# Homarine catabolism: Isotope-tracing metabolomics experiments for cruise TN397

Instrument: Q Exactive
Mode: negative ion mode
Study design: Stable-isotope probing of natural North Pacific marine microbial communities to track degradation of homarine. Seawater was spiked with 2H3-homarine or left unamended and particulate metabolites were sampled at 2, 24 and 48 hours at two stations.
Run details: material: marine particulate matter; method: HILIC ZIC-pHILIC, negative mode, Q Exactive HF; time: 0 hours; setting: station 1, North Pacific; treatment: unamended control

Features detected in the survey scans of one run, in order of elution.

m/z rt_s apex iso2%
61.0015 207 4.1e5 -
61.0359 207 1.5e5 -
203.0934 207 1.1e5 -
150.0301 207 8.4e4 -
112.0394 207 7.8e4 -
143.0351 207 6.2e4 -
199.1699 207 5.6e4 -
183.0671 208 1.2e5 -
115.0291 208 1.1e5 -
112.0142 208 5.5e4 -
164.0651 208 4.9e4 -
149.0542 208 4.8e4 -
123.0302 208 4.7e4 -
160.9718 209 7.4e4 -
248.7659 209 6.5e4 -
110.9747 210 3.3e5 -
117.0195 210 1.1e5 -
166.0616 210 8.8e4 -
96.0444 210 8.1e4 -
187.0733 210 8.0e4 -
228.0889 210 7.0e4 -
105.9823 210 5.5e4 -
124.0587 210 5.2e4 -
151.0697 210 4.8e4 -
193.0727 210 4.6e4 -
122.0350 211 4.7e5 -
110.0430 211 1.5e5 -
154.0614 211 6.5e4 -
243.1000 211 5.5e4 -
85.0032 211 4.9e4 -
61.0271 211 9.9e4 -
114.9352 211 9.2e4 -
93.0196 212 5.4e4 -
61.0431 212 5.3e4 -
94.0400 213 1.3e5 -
178.0265 213 8.2e4 -
125.0711 213 7.4e4 -
83.0433 213 6.7e4 -
96.9837 213 5.8e4 -
222.9698 213 4.8e4 -
82.9530 215 3.1e5 -
61.0046 215 8.7e4 -
98.9548 216 3.9e5 -
84.9500 216 1.2e5 -
159.0304 216 6.8e4 -
84.0192 217 2.0e5 -
135.0303 217 1.4e5 -
117.0197 217 9.1e4 -
139.0504 217 8.7e4 -
88.9869 217 6.2e4 -
99.0553 217 5.6e4 -
122.0237 218 1.4e5 -
121.0591 218 1.1e5 -
155.0355 218 1.1e5 -
137.0711 218 6.4e4 -
134.0545 218 5.2e4 -
248.7659 218 5.1e4 -
116.9334 218 4.8e4 -
199.0620 218 4.6e4 -
357.0622 219 5.1e4 -
155.0012 220 1.3e5 -
139.9372 220 5.0e4 -
144.9746 220 4.6e4 -
122.0349 221 4.5e5 -
199.0735 221 7.9e4 -
227.1051 221 6.4e4 -
131.0434 221 5.9e4 -
171.1384 221 4.8e4 -
180.0775 221 4.6e4 -
103.0390 221 2.8e5 -
115.0052 221 4.9e4 -
201.0890 222 5.9e4 -
157.0115 222 5.6e4 -
237.0894 222 5.3e4 -
227.2018 222 4.6e4 -
214.0799 223 9.0e4 -
115.0754 225 2.2e5 -
87.0076 226 2.1e5 -
101.0345 226 6.2e4 -
61.0041 226 5.7e4 -
222.9698 226 4.6e4 -
197.0821 227 6.9e4 -
111.0077 227 5.7e4 -
149.0542 227 5.1e4 -
226.8991 227 5.0e4 -
213.0735 228 9.8e4 -
176.0572 228 6.8e4 -
179.0933 228 5.6e4 -
151.0698 228 5.0e4 -
214.0808 229 8.6e4 -
126.0299 229 4.9e4 -
123.8823 229 4.8e4 -
61.0012 230 3.8e5 -
196.0625 230 1.0e5 -
80.0243 230 7.8e4 -
211.0736 230 6.6e4 -
137.0541 230 4.8e4 -
200.0575 230 4.5e4 -
199.0619 231 4.7e4 -
98.9657 232 3.1e5 -
115.0390 232 2.1e5 -
91.0390 232 6.8e4 -
134.8937 232 5.1e4 -
221.1543 232 4.9e4 -
131.0434 232 4.7e4 -
249.0983 232 7.2e4 -
473.2822 232 5.3e4 -
199.1701 232 4.9e4 -
293.1765 233 6.7e4 -
215.0924 234 1.6e5 -
206.0464 234 6.6e4 -
207.0660 235 4.0e5 -
211.0973 235 1.3e5 -
61.0270 235 9.2e4 -
163.0758 235 7.5e4 -
134.0463 235 5.7e4 -
61.0368 236 6.8e4 -
208.1102 237 1.0e5 -
129.0184 238 9.5e4 -
179.0569 238 8.6e4 -
96.0444 238 5.9e4 -
119.0479 238 5.6e4 -
61.0268 239 8.9e4 -
61.0015 240 2.2e5 -
76.0028 240 1.5e5 -
171.1385 240 7.1e4 -
101.0345 240 6.1e4 -
85.0032 241 5.7e4 -
221.1548 241 5.7e4 -
118.9410 242 1.8e5 -
82.9598 242 6.9e4 -
61.0360 243 1.0e5 -
139.0504 243 9.3e4 -
96.9837 243 7.8e4 -
80.0243 243 7.6e4 -
68.0243 243 7.5e4 -
113.0234 243 4.7e4 -
139.0616 243 4.6e4 -
192.0522 244 4.8e4 -
137.0711 245 5.2e4 -
96.9763 246 2.5e5 -
147.0304 247 1.1e5 -
132.0388 247 7.9e4 -
211.0735 247 7.7e4 -
134.0545 247 5.9e4 -
99.0076 247 5.3e4 -
144.9746 247 4.5e4 -
122.0350 248 5.0e5 -
134.0715 248 2.9e5 -
161.0826 248 2.3e5 -
107.0370 248 1.9e5 -
152.0458 248 1.4e5 -
117.0195 248 1.1e5 -
134.0589 248 1.1e5 -
188.0574 248 9.9e4 -
112.0506 248 8.0e4 -
110.0237 248 7.8e4 -
154.0615 248 6.9e4 -
88.0393 248 6.5e4 -
78.9177 248 6.4e4 -
160.0702 248 6.3e4 -
66.0166 248 5.3e4 -
164.0570 248 5.0e4 -
76.9869 249 5.4e5 -
201.0890 249 7.9e4 -
99.0553 249 6.1e4 -
93.0194 249 6.0e4 -
164.0459 249 5.8e4 -
61.0036 250 6.4e4 -
61.0430 251 5.7e4 -
182.9963 252 1.1e5 -
248.7663 252 8.1e4 -
139.9372 252 7.2e4 -
128.0344 252 6.1e4 -
211.9124 252 5.6e4 -
115.0139 252 4.5e4 -
154.0866 252 1.2e5 -
249.1778 252 6.2e4 -
158.0716 253 1.5e5 -
190.0730 253 1.5e5 -
142.0402 253 1.2e5 -
143.0354 253 1.1e5 -
146.0545 253 8.2e4 -
105.9825 253 8.1e4 -
176.0824 253 6.5e4 -
96.0193 253 5.3e4 -
192.0523 253 4.4e4 -
189.0889 253 4.3e4 -
177.0776 254 3.2e5 -
144.0559 254 2.8e5 -
89.0134 254 2.6e5 -
119.0605 254 2.0e5 -
148.0620 254 1.8e5 -
174.0780 254 1.7e5 -
119.0241 254 1.6e5 -
187.0620 254 1.2e5 -
213.0893 254 1.2e5 -
117.0195 254 1.2e5 -
169.0514 254 9.7e4 -
84.0444 254 8.8e4 -
187.0734 254 7.2e4 -
125.0711 254 7.1e4 -
164.0653 254 6.7e4 -
170.0466 254 6.2e4 -
126.0300 254 6.0e4 -
107.0604 254 6.0e4 -
137.0541 254 5.2e4 -
172.0703 254 4.6e4 -
61.9981 255 1.3e5 -
150.0301 255 9.4e4 -
108.0446 255 6.5e4 -
176.0572 255 6.5e4 -
179.0569 255 5.8e4 -
241.0844 255 5.2e4 -
97.9584 256 9.1e4 -
172.9573 256 6.9e4 -
249.1836 256 5.6e4 -
158.0352 257 6.0e4 -
243.1000 259 7.5e4 -
61.0366 259 6.5e4 -
157.0115 260 6.3e4 -
165.0775 261 1.6e5 -
216.0890 261 1.0e5 -
203.0934 261 9.2e4 -
164.0459 261 6.3e4 -
184.0624 262 1.4e5 -
227.1051 262 7.2e4 -
95.9750 262 7.1e4 -
61.0272 263 1.3e5 -
171.1384 263 7.8e4 -
336.3279 263 7.1e4 -
191.0570 263 5.7e4 -
101.0233 263 6.2e4 -
216.9093 263 5.2e4 -
61.0016 264 3.2e5 -
61.0043 264 8.3e4 -
179.0570 265 8.0e4 -
293.1766 265 7.1e4 -
209.9488 265 6.1e4 -
239.1399 266 6.5e4 -
223.0740 267 4.8e4 -
87.0440 268 4.4e5 -
62.9842 268 2.1e5 -
114.9353 268 9.2e4 -
187.0733 268 8.7e4 -
273.0767 268 6.9e4 -
473.2829 268 4.8e4 -
146.9652 269 1.8e5 -
93.0083 270 4.0e5 -
213.0891 270 1.5e5 -
158.0465 270 1.4e5 -
146.0352 270 1.4e5 -
199.0735 270 1.1e5 -
61.9781 270 1.1e5 -
62.0131 270 9.0e4 -
213.0735 270 8.4e4 -
159.0304 270 7.3e4 -
169.0514 270 4.8e4 -
76.9869 271 5.0e5 -
104.0244 271 2.1e5 -
79.0290 271 1.2e5 -
117.0196 271 1.2e5 -
94.0035 271 1.1e5 -
181.9373 271 8.1e4 -
96.0192 271 7.7e4 -
189.0890 271 6.9e4 -
61.0360 272 1.4e5 -
61.9981 272 1.1e5 -
62.0124 272 8.5e4 -
61.9615 273 1.5e5 -
132.0194 273 6.4e4 -
216.9094 273 5.0e4 -
135.0667 275 4.8e5 -
107.0240 275 4.5e5 -
108.0193 275 3.7e5 -
179.0568 275 2.3e5 -
160.0622 275 2.2e5 -
165.0775 275 1.9e5 -
108.0386 275 1.7e5 -
202.0732 275 1.6e5 -
120.0193 275 1.6e5 -
149.0825 275 1.5e5 -
191.0933 275 1.3e5 -
204.0887 275 1.2e5 -
112.0394 275 1.1e5 -
178.0617 275 1.1e5 -
164.0459 275 1.1e5 -
83.0433 275 1.1e5 -
123.0190 275 1.1e5 -
126.0300 275 1.1e5 -
139.0616 275 8.7e4 -
137.0711 275 8.7e4 -
99.0553 275 8.6e4 -
230.1047 275 8.3e4 -
139.0504 275 7.9e4 -
218.1047 275 7.5e4 -
126.0663 275 7.5e4 -
199.1699 275 7.2e4 -
191.0569 275 7.1e4 -
112.0142 275 6.8e4 -
176.0573 275 6.6e4 -
158.0545 275 5.4e4 -
200.0576 275 5.1e4 -
141.0297 275 4.5e4 -
172.0511 275 4.4e4 -
61.0368 276 8.9e4 -
146.0464 277 9.1e4 -
94.0400 278 1.8e5 -
146.0545 278 9.6e4 -
119.0354 278 8.4e4 -
110.0713 278 7.0e4 -
248.7668 279 7.8e4 -
211.9123 279 5.7e4 -
96.0444 281 7.0e4 -
239.1401 281 6.8e4 -
79.9562 281 6.1e4 -
96.0193 281 5.6e4 -
213.0736 283 9.9e4 -
308.0483 283 7.3e4 -
237.0894 283 6.3e4 -
229.0845 283 5.2e4 -
199.1700 283 5.5e4 -
147.0556 283 4.6e4 -
98.9657 284 2.5e5 -
131.0435 284 8.0e4 -
211.0735 285 8.5e4 -
151.0505 285 8.2e4 -
97.9584 285 5.6e4 -
115.0058 285 5.6e4 -
191.0570 285 5.3e4 -
100.0029 286 5.8e4 -
139.9372 287 7.6e4 -
227.1050 288 5.6e4 -
225.0892 289 1.5e5 -
203.0934 289 1.2e5 -
201.0778 289 1.1e5 -
125.0711 289 1.1e5 -
179.0569 289 1.0e5 -
166.0616 289 1.0e5 -
201.0891 289 9.5e4 -
178.0616 289 9.1e4 -
119.0479 289 8.5e4 -
255.1003 289 8.0e4 -
108.0323 289 7.7e4 -
108.0445 289 7.4e4 -
110.0237 289 7.2e4 -
223.0735 289 7.1e4 -
115.0139 289 6.4e4 -
107.0603 289 5.6e4 -
123.0303 289 5.5e4 -
99.0553 289 5.5e4 -
205.0726 289 5.5e4 -
199.0735 291 8.7e4 -
200.0576 291 5.8e4 -
129.0548 292 5.5e4 -
98.9657 293 2.1e5 -
178.0728 293 7.3e4 -
101.0345 293 6.0e4 -
213.0892 294 1.1e5 -
144.9746 294 5.3e4 -
135.0384 294 4.5e4 -
97.0396 294 4.2e5 -
93.0447 294 9.0e4 -
126.0663 294 6.5e4 -
150.0301 294 6.5e4 -
137.0541 294 5.7e4 -
117.0196 295 1.1e5 -
134.0544 295 8.5e4 -
176.0824 295 8.4e4 -
227.1050 295 6.2e4 -
238.1279 296 7.6e4 -
221.1546 296 5.8e4 -
139.9372 296 5.7e4 -
157.0116 296 5.7e4 -
473.2829 296 5.0e4 -
197.0826 296 4.9e4 -
134.0463 297 3.5e5 -
308.0484 297 5.8e4 -
101.0233 298 1.2e5 -
248.7666 298 7.5e4 -
164.0710 300 1.1e5 -
137.0711 300 7.5e4 -
226.8907 300 5.0e4 -
123.8817 300 4.8e4 -
115.0754 301 2.4e5 -
132.0193 301 5.9e4 -
122.0543 301 4.4e4 -
230.1048 302 5.9e4 -
93.0196 303 7.8e4 -
115.0026 303 4.8e4 -
176.0573 304 7.3e4 -
98.9657 304 2.4e5 -
109.0509 304 1.3e5 -
169.0513 304 1.2e5 -
137.0460 304 1.1e5 -
80.0243 304 1.1e5 -
228.0889 304 9.4e4 -
68.0243 304 8.0e4 -
96.0193 304 7.8e4 -
200.0574 304 5.4e4 -
